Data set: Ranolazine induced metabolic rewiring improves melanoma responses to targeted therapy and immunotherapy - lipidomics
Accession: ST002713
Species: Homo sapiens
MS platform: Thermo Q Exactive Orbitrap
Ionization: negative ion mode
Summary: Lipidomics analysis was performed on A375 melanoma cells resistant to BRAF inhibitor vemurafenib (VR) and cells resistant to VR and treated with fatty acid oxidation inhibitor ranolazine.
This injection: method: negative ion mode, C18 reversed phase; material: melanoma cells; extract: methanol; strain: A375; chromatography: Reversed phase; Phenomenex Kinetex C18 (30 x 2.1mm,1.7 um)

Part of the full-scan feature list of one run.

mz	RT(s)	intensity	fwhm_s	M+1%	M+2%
168.102	170	4.3e4	3	-	-
297.153	170	4.3e4	8	-	-
416.431	170	6.0e4	4	-	-
373.150	170	4.6e4	8	-	-
495.406	170	4.5e4	11	-	-
181.097	170	4.5e4	10	-	-
614.359	171	1.1e5	15	50	-
241.144	171	7.8e4	45	-	-
595.531	171	7.5e4	23	-	-
565.520	171	6.4e4	24	-	-
253.057	171	5.3e4	4	-	-
271.155	171	5.0e4	22	-	-
252.059	171	6.2e4	7	-	-
257.176	171	5.7e4	31	-	-
429.249	171	5.0e4	23	-	-
515.286	171	4.8e4	7	-	-
314.078	171	4.7e4	3	-	-
353.271	171	4.6e4	11	-	-
345.228	171	4.4e4	17	-	-
455.265	171	4.1e4	5	-	-
843.518	172	1.6e5	5	60	-
482.227	172	1.1e5	13	-	-
167.037	172	3.7e4	3	-	-
495.442	173	1.6e5	18	35	-
755.347	173	1.2e5	3	62	-
831.503	173	1.1e5	8	-	-
793.503	173	1.0e5	6	-	-
879.637	173	6.8e4	4	-	-
756.483	173	5.7e4	9	-	-
463.416	173	5.3e4	11	-	-
744.488	173	4.2e4	4	-	-
313.202	173	3.8e4	8	-	-
731.535	173	7.0e4	6	-	-
509.457	173	6.5e4	10	-	-
195.102	173	4.1e4	16	-	-
437.364	173	3.6e4	5	-	-
335.296	174	7.3e4	3	-	-
587.341	174	5.0e4	13	-	-
172.141	174	3.4e4	5	-	-
421.310	175	1.6e5	3	-	-
669.605	175	1.5e5	3	47	-
795.519	175	9.7e4	6	-	-
423.306	175	7.2e4	2	-	-
794.505	175	4.6e4	6	-	-
780.481	175	4.4e4	6	-	-
269.151	175	4.0e4	8	-	-
135.044	175	3.6e4	3	-	-
139.075	175	3.5e4	9	-	-
845.531	175	1.2e5	6	49	-
613.562	175	8.7e4	5	-	-
375.293	175	7.9e4	18	-	-
1324.154	175	7.3e4	5	91	-
771.932	176	1.0e5	4	-	-
969.515	176	6.8e4	4	-	-
323.296	176	6.2e4	9	-	-
941.492	176	4.4e4	2	-	-
171.065	176	3.9e4	4	-	-
286.166	176	3.9e4	9	-	-
145.086	176	3.6e4	6	-	-
834.584	176	8.8e4	4	-	-
329.288	176	7.1e4	28	-	-
619.436	176	5.9e4	4	-	-
778.580	176	5.7e4	2	-	-
211.097	176	4.3e4	13	-	-
355.249	176	3.4e4	4	-	-
965.540	177	1.3e5	4	67	-
895.535	177	7.3e4	5	-	-
769.503	177	6.9e4	7	-	-
983.461	177	4.9e4	4	-	-
255.087	177	4.5e4	3	-	-
503.250	177	3.3e4	5	-	-
427.234	177	3.2e4	3	-	-
645.451	178	1.4e5	5	-	-
796.517	178	7.0e4	10	-	-
671.467	179	1.4e5	4	-	-
759.516	179	1.3e5	4	-	-
135.894	179	8.7e4	7	-	-
200.858	179	7.9e4	11	-	-
183.102	179	5.0e4	46	-	-
150.066	179	4.5e4	10	-	-
659.512	180	1.2e5	4	-	-
798.531	180	9.2e4	8	-	-
895.572	180	8.4e4	8	-	-
794.535	180	7.7e4	5	-	-
467.447	180	5.6e4	13	-	-
340.330	180	4.8e4	5	-	-
459.328	180	4.2e4	5	-	-
467.411	180	3.8e4	3	-	-
581.516	180	9.7e4	7	-	-
551.468	180	9.4e4	15	-	-
283.155	180	8.1e4	21	-	-
523.473	180	6.3e4	10	-	-
365.219	180	6.3e4	10	-	-
970.527	180	6.1e4	4	-	-
697.482	180	6.0e4	3	-	-
515.127	180	5.2e4	9	-	-
355.213	180	4.5e4	15	-	-
491.286	180	4.5e4	7	-	-
353.343	180	4.3e4	4	-	-
489.234	180	4.2e4	5	-	-
